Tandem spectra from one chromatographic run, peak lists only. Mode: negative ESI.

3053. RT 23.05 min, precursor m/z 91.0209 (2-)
103.8895   1.7; 99.6710   1.6; 95.3875   1.6; 95.3794   2.1; 93.0003   100.0
91.0208   9.4; 87.2721   1.5; 78.0737   3.2; 78.0611   7.7; 78.0568   5.3
78.0537   2.9; 78.0485   4.6; 78.0392   8.0; 78.0289   3.2; 75.9611   5.8
75.6725   1.5; 74.9897   70.6; 59.9661   14.6; 56.1567   1.3; 54.7854   1.5

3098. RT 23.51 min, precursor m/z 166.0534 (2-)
166.0535   100.0; 128.1470   3.2; 128.1347   3.2; 122.0020   4.7; 121.9924   4.6
121.9784   15.1; 121.9686   4.1; 121.9657   4.2; 121.9535   15.6; 121.9448   4.2
121.9350   15.3; 121.9165   6.2; 109.8664   3.5; 109.8565   4.5; 109.8482   4.6
94.2906   2.9; 93.7224   3.0; 79.9563   54.0; 78.0768   4.8; 78.0721   6.1
78.0648   13.9; 78.0599   5.8; 78.0525   14.3; 78.0429   13.3; 78.0333   4.4
78.0280   5.0; 78.0168   2.7; 54.9356   2.9

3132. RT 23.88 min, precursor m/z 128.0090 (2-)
128.0093   49.9; 121.9999   36.5; 121.9738   60.3; 121.9585   100.0; 121.9480   26.3
121.9375   74.0; 121.9259   28.8; 121.9154   22.3; 121.9027   16.1; 109.9723   35.2
109.9644   18.4; 98.8588   18.1; 95.3313   19.8; 83.5513   14.6; 78.2354   15.6
78.0744   28.9; 78.0699   14.0; 78.0676   21.4; 78.0618   80.0; 78.0538   42.1
78.0488   31.9; 78.0432   57.6; 78.0377   24.4; 78.0321   23.2; 78.0275   19.1
78.0250   22.1; 68.5908   14.7; 51.3253   14.2

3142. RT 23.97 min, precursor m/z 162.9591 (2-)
184.9673   16.8; 181.8036   13.9; 181.7826   19.7; 166.9568   46.0; 162.9593   22.4
140.9774   22.4; 128.2712   14.7; 128.2608   14.8; 122.9665   100.0; 122.0017   16.5
121.9758   45.2; 121.9666   16.6; 121.9588   74.0; 121.9483   24.8; 121.9367   50.3
121.9259   17.0; 121.9142   15.6; 109.9681   19.6; 109.9601   17.5; 78.0740   23.3
78.0691   18.5; 78.0652   28.6; 78.0601   45.2; 78.0514   66.8; 78.0399   54.3
78.0349   13.9; 78.0289   14.9; 56.9947   88.4

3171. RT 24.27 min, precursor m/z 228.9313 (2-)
228.9320   5.8; 213.6545   4.9; 213.6332   6.8; 206.9493   23.5; 188.9389   100.0
162.9594   7.0; 128.0964   4.2; 122.0055   6.5; 121.9818   18.5; 121.9685   5.5
121.9589   26.8; 121.9408   14.2; 121.9128   4.2; 109.8281   5.2; 109.8195   3.9
109.8112   4.1; 106.1611   3.4; 93.7610   4.2; 78.0780   7.0; 78.0736   3.4
78.0656   17.2; 78.0588   6.5; 78.0543   16.0; 78.0449   11.5; 78.0354   5.4
78.0304   5.7; 59.9843   12.4; 56.9947   15.4

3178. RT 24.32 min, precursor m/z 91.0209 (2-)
109.5393   1.8; 104.9297   1.6; 95.3793   1.6; 93.7654   2.3; 93.0003   100.0
91.0213   10.7; 87.2553   1.3; 82.1820   1.3; 78.0969   1.5; 78.0751   3.1
78.0669   4.1; 78.0616   3.9; 78.0577   2.3; 78.0528   7.7; 78.0487   1.2
78.0414   8.1; 78.0310   2.2; 78.0194   1.5; 75.9610   5.9; 74.9897   76.3
69.2293   1.4; 61.5585   1.5; 59.9662   14.9

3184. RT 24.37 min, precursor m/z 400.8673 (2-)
400.8681   100.0; 312.9143   14.9; 301.5340   4.3; 294.9042   51.9; 210.9572   16.9
210.9336   7.2; 206.9488   8.2; 188.9390   26.3; 121.9984   6.8; 121.9831   6.7
121.9732   8.8; 121.9581   25.0; 121.9379   13.5; 121.9272   5.5; 121.9074   5.8
109.8807   5.8; 109.8719   4.2; 104.6407   4.2; 78.0743   10.4; 78.0695   5.7
78.0614   12.3; 78.0572   8.6; 78.0536   14.2; 78.0431   9.1; 78.0378   10.6
78.0277   7.0; 59.9842   10.7; 56.9946   21.5

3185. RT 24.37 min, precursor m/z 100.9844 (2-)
109.8546   61.0; 109.8460   43.0; 103.9792   25.7; 78.0789   23.0; 78.0733   59.6
78.0671   81.6; 78.0614   66.0; 78.0569   81.6; 78.0549   86.3; 78.0451   53.2
78.0395   100.0; 78.0301   37.1; 78.0207   22.4; 78.0105   36.1; 73.5363   24.9
67.0447   24.1; 65.0659   23.5; 60.9922   45.4; 56.9947   59.1; 52.5064   22.8

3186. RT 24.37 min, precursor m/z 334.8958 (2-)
334.8962   89.5; 312.9143   40.6; 294.9039   100.0; 216.8170   11.7; 211.7069   14.9
211.6830   19.1; 195.2440   9.6; 188.9397   41.6; 181.2338   12.2; 172.3548   11.1
127.8771   18.3; 121.9856   20.2; 121.9755   23.2; 121.9584   78.7; 121.9338   34.0
109.6687   10.4; 109.6400   13.4; 109.6325   14.3; 83.1699   10.5; 78.0775   14.8
78.0635   39.1; 78.0545   55.0; 78.0488   13.0; 78.0421   43.5; 78.0382   10.0
78.0308   18.4; 59.9841   15.1; 56.9946   40.7

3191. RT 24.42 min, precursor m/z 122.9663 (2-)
128.3265   29.6; 110.0240   29.1; 110.0143   26.9; 110.0059   29.7; 95.3609   19.6
87.2747   20.3; 78.0823   26.4; 78.0758   27.9; 78.0713   24.3; 78.0657   96.3
78.0612   27.4; 78.0565   95.9; 78.0500   52.6; 78.0429   100.0; 78.0377   43.7
78.0301   30.0; 78.0255   22.3; 78.0085   20.9; 71.9201   19.1; 70.7666   18.4
67.6243   18.8; 67.3826   18.9; 59.9842   76.5; 56.9947   66.0; 54.2064   20.9

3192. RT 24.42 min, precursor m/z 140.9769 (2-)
128.0681   29.5; 128.0583   31.9; 121.9871   44.6; 121.9761   72.4; 121.9654   63.5
121.9549   85.6; 121.9467   35.1; 121.9375   100.0; 121.9235   22.1; 109.7939   43.0
95.1722   26.9; 93.7625   25.2; 90.3910   18.5; 78.0777   35.0; 78.0670   88.1
78.0603   69.3; 78.0559   82.8; 78.0469   46.1; 78.0419   94.6; 78.0338   24.5
78.0257   28.0; 78.0182   21.5; 63.4297   17.8; 60.4861   16.8; 53.5640   16.3

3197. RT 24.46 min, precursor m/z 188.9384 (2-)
206.9492   23.0; 188.9388   100.0; 182.1162   4.5; 182.0959   4.6; 128.4961   4.3
128.4848   4.1; 121.9999   5.8; 121.9795   22.3; 121.9575   30.7; 121.9396   10.0
121.9291   6.8; 121.9125   5.1; 110.1629   5.2; 95.4854   4.0; 93.7640   4.5
83.5658   4.1; 79.5122   3.8; 78.0758   7.5; 78.0644   21.2; 78.0540   19.4
78.0398   18.7; 78.0311   6.7; 78.0265   4.3; 72.0193   3.8; 59.9841   30.7
59.9171   3.4; 56.9947   28.2; 54.2106   3.9

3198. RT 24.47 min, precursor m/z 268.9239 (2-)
272.9212   5.7; 268.9244   4.4; 228.9317   100.0; 212.3017   4.1; 206.9493   16.0
188.9388   62.2; 181.9591   3.2; 162.9601   3.0; 151.6954   2.4; 122.0018   3.4
121.9862   4.6; 121.9756   3.4; 121.9664   2.4; 121.9584   15.5; 121.9386   9.9
121.9169   2.5; 110.0836   2.5; 110.0762   4.7; 78.0785   2.5; 78.0743   2.6
78.0647   10.1; 78.0573   3.6; 78.0519   10.3; 78.0411   10.4; 78.0307   3.3
78.0192   2.1; 59.9841   8.2; 56.9947   25.5

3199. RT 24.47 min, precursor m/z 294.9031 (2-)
312.9154   15.3; 294.9039   52.4; 212.2802   9.6; 206.9495   22.6; 201.9741   3.2
188.9388   100.0; 181.4980   3.7; 128.0674   5.1; 122.0036   5.2; 121.9947   3.8
121.9747   10.8; 121.9570   24.1; 121.9304   11.6; 121.9169   4.3; 109.7936   5.8
94.2915   3.5; 83.2888   4.0; 78.0844   4.1; 78.0777   4.7; 78.0733   4.6
78.0641   16.9; 78.0536   13.8; 78.0455   4.1; 78.0413   17.3; 78.0292   4.8
67.2436   3.0; 59.9842   16.2; 56.9947   21.6

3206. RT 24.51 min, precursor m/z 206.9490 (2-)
223.1032   16.5; 201.9332   15.7; 188.9378   47.6; 182.6472   18.3; 182.6280   23.3
152.2582   14.9; 128.8612   19.5; 122.0019   23.7; 121.9845   82.8; 121.9725   53.2
121.9557   100.0; 121.9437   26.6; 121.9331   67.2; 121.9110   26.7; 118.2546   15.7
116.2470   15.6; 110.4978   15.0; 110.4857   28.3; 110.4774   24.4; 78.0973   15.2
78.0780   36.5; 78.0727   24.1; 78.0640   74.6; 78.0551   86.9; 78.0434   91.9
78.0382   27.9; 78.0318   37.3; 78.0271   19.5

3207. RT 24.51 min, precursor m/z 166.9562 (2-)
182.2113   14.0; 182.1946   19.0; 122.0043   21.7; 121.9871   48.2; 121.9760   43.5
121.9576   100.0; 121.9489   15.4; 121.9444   18.3; 121.9336   43.5; 121.9217   15.0
121.9121   17.5; 121.0368   13.9; 115.7649   14.6; 113.7602   14.3; 110.2711   14.0
110.2194   31.5; 98.7202   16.4; 79.9557   15.1; 78.0774   27.8; 78.0686   46.9
78.0627   44.9; 78.0534   66.9; 78.0469   28.5; 78.0414   48.5; 78.0345   20.7
78.0301   23.7; 78.0222   16.2; 73.7833   18.1

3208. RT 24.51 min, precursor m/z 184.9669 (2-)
181.8846   31.0; 163.8798   16.6; 122.0000   27.6; 121.9804   94.2; 121.9697   41.0
121.9608   95.7; 121.9499   35.8; 121.9349   100.0; 121.9112   28.3; 120.7944   16.1
115.1546   16.6; 110.0260   36.7; 110.0093   19.4; 78.0965   16.2; 78.0752   40.8
78.0655   66.1; 78.0597   61.0; 78.0497   44.8; 78.0427   83.0; 78.0373   31.0
78.0300   36.7; 78.0228   22.0; 77.9849   18.4

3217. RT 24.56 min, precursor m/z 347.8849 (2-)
666.4774   6.6; 400.8680   50.2; 347.8874   18.9; 312.9130   12.8; 294.9035   58.2
223.4046   5.7; 211.2975   14.7; 206.9495   25.7; 188.9390   100.0; 182.8817   5.6
162.9595   8.5; 121.9990   5.4; 121.9753   18.5; 121.9634   12.3; 121.9521   16.8
121.9347   23.6; 121.9177   7.0; 121.8684   5.2; 110.6306   9.1; 78.0762   7.0
78.0648   19.5; 78.0598   6.3; 78.0525   20.9; 78.0440   12.6; 78.0385   8.9
78.0294   7.1; 59.9841   14.3; 56.9947   23.7

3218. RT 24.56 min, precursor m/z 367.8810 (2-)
487.9884   6.2; 487.8498   8.8; 400.8677   56.2; 367.8822   15.2; 347.8866   18.8
334.8967   34.5; 312.9146   7.6; 294.9040   42.8; 228.9308   8.7; 214.4297   12.5
206.9489   20.6; 188.9389   100.0; 182.3926   8.0; 162.9594   7.5; 122.0015   7.8
121.9758   20.6; 121.9601   23.8; 121.9493   7.6; 121.9386   15.7; 110.3367   10.0
78.0750   14.2; 78.0671   6.5; 78.0615   19.6; 78.0535   19.0; 78.0426   17.3
78.0312   6.7; 59.9842   12.5; 56.9947   25.4

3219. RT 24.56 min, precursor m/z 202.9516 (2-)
217.5861   4.0; 210.6167   20.3; 206.9494   13.8; 188.9391   51.6; 182.0320   5.8
162.9593   100.0; 122.9664   15.6; 121.9946   6.6; 121.9780   21.1; 121.9682   7.5
121.9500   19.8; 121.9384   7.3; 121.9277   15.0; 121.9071   6.4; 110.1201   7.5
108.6178   4.2; 92.2185   3.7; 78.0751   7.2; 78.0700   7.1; 78.0619   20.1
78.0531   10.7; 78.0475   6.4; 78.0417   13.4; 78.0359   8.1; 78.0300   5.3
78.0257   4.4; 62.3609   3.6; 56.9947   21.7

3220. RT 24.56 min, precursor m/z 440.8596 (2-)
440.8605   35.8; 400.8681   100.0; 356.3035   1.4; 312.9154   3.9; 294.9387   1.3
294.9036   15.1; 263.9030   1.2; 210.1673   6.8; 206.9492   6.2; 188.9388   37.8
181.7956   1.6; 162.9593   1.7; 128.2752   1.5; 121.9983   2.0; 121.9889   2.0
121.9746   5.8; 121.9630   1.8; 121.9514   6.1; 121.9325   5.8; 109.9795   2.2
78.0731   3.3; 78.0684   1.8; 78.0614   6.7; 78.0494   4.0; 78.0397   6.2
78.0264   1.6; 59.9842   6.2; 56.9947   27.3

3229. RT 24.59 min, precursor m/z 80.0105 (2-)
78.0772   38.8; 78.0671   79.2; 78.0617   44.3; 78.0562   63.2; 78.0507   65.0
78.0429   100.0; 78.0297   28.6; 56.4121   16.6; 50.3048   20.2

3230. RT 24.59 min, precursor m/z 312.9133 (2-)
294.9031   57.8; 279.6417   19.3; 245.8381   16.2; 216.0904   21.3; 188.9387   62.7
182.5038   24.1; 168.9630   17.5; 151.0216   21.5; 122.0021   30.6; 121.9793   96.7
121.9639   38.6; 121.9533   100.0; 121.9345   99.7; 121.9144   18.9; 110.4116   19.3
110.4034   37.2; 110.3959   20.1; 78.0767   34.4; 78.0719   16.8; 78.0640   95.5
78.0527   89.6; 78.0425   86.1; 78.0329   25.2; 78.0281   18.3; 78.0173   17.6
65.0917   16.2; 54.2101   16.9; 52.2919   19.0

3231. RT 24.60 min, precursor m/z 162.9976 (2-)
184.9676   6.2; 182.2495   2.9; 166.9568   16.9; 151.9276   2.3; 140.9773   24.3
128.5983   2.1; 122.9665   100.0; 122.0055   2.0; 121.9900   2.6; 121.9794   8.3
121.9647   5.1; 121.9546   12.4; 121.9342   9.7; 121.9140   2.6; 110.2480   4.0
96.9867   3.3; 93.7591   2.2; 78.0773   2.3; 78.0695   3.0; 78.0650   6.6
78.0566   5.4; 78.0515   7.7; 78.0410   9.3; 78.0304   3.5; 78.0235   2.4
60.9919   6.6; 59.9841   7.2; 56.9947   93.2

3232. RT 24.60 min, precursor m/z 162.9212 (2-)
184.9675   6.9; 182.1036   1.4; 182.0868   1.4; 166.9568   20.4; 140.9772   23.4
122.9940   2.5; 122.9665   100.0; 121.9916   1.8; 121.9760   4.1; 121.9660   3.3
121.9592   4.4; 121.9483   2.2; 121.9377   3.3; 121.9262   2.9; 121.9152   1.4
110.1567   2.0; 96.9871   3.2; 78.0724   2.2; 78.0680   1.3; 78.0641   3.6
78.0588   3.6; 78.0511   4.4; 78.0392   4.6; 78.0335   1.3; 78.0285   2.4
60.9920   6.3; 59.9841   4.4; 56.9947   85.9

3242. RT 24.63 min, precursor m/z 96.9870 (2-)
110.2429   4.4; 110.2343   9.6; 110.2265   5.7; 95.0239   4.0; 89.9037   3.8
86.7699   4.0; 83.9185   4.3; 78.9659   12.5; 78.9578   13.7; 78.0729   9.0
78.0690   8.8; 78.0660   17.3; 78.0604   7.9; 78.0561   5.3; 78.0528   17.2
78.0428   16.4; 78.0374   10.9; 78.0325   5.3; 78.0277   8.1; 78.0225   5.5
78.0122   5.9; 73.5386   3.7; 62.3190   4.1; 58.6922   3.9; 56.9947   100.0
54.2091   3.8

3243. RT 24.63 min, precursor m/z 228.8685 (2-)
206.9495   20.8; 188.9388   100.0; 162.9593   5.8; 121.9824   1.1; 121.9537   1.5
121.9307   1.1; 78.0627   1.2; 78.0538   1.0; 78.0413   1.3; 59.9842   11.0
56.9947   16.3

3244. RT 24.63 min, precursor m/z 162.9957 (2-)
184.9676   5.8; 181.8732   1.4; 181.8576   1.8; 166.9567   16.4; 140.9771   21.3
122.9665   100.0; 122.0000   2.3; 121.9839   4.3; 121.9726   3.7; 121.9558   10.7
121.9330   6.6; 121.8886   1.4; 110.0212   2.8; 110.0139   2.2; 96.9871   3.4
95.4093   1.4; 78.0746   2.2; 78.0667   3.5; 78.0608   3.9; 78.0522   7.9
78.0472   1.7; 78.0402   7.3; 78.0288   2.8; 78.0174   1.5; 67.2421   1.4
60.9920   5.6; 59.9842   4.6; 56.9947   82.8

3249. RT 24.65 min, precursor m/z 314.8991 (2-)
294.9030   32.6; 228.9320   44.3; 222.8386   7.6; 216.8214   5.3; 211.9724   18.3
206.9498   20.8; 188.9389   100.0; 128.7018   7.1; 122.0042   6.0; 121.9819   21.1
121.9668   18.1; 121.9578   37.5; 121.9393   15.6; 121.9285   7.6; 121.9111   5.8
121.8909   5.1; 110.4011   6.1; 88.6656   4.9; 78.0774   7.0; 78.0703   8.2
78.0658   17.5; 78.0581   21.6; 78.0528   23.3; 78.0441   13.3; 78.0386   9.7
78.0292   10.2; 59.9842   15.3; 56.9946   27.8

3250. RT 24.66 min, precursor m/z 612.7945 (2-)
612.7954   36.4; 506.8329   25.0; 487.7896   4.1; 400.9225   3.0; 400.8676   43.5
301.5283   2.9; 294.9035   3.8; 210.9595   8.1; 206.9498   21.5; 188.9388   100.0
162.9588   7.7; 121.9836   4.4; 121.9729   6.8; 121.9536   11.9; 121.9401   4.3
121.9288   5.5; 121.9146   2.9; 110.1858   3.6; 110.1777   3.5; 78.0760   2.9
78.0708   3.4; 78.0664   4.2; 78.0606   6.5; 78.0508   8.6; 78.0438   3.2
78.0381   5.8; 59.9843   6.2; 56.9947   20.8

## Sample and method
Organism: Mus musculus
MS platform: Thermo Q Exactive HF hybrid Orbitrap
Run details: treatment: vehicle (control); material: cultured cells; vehicle: Vehicle; chromatography: HILIC; SeQuant ZIC- pHILIC (150 x 2.1mm, 5um)
Title: Targeting Pancreatic Cancer Metabolic Dependencies through Glutamine Antagonism.
Repository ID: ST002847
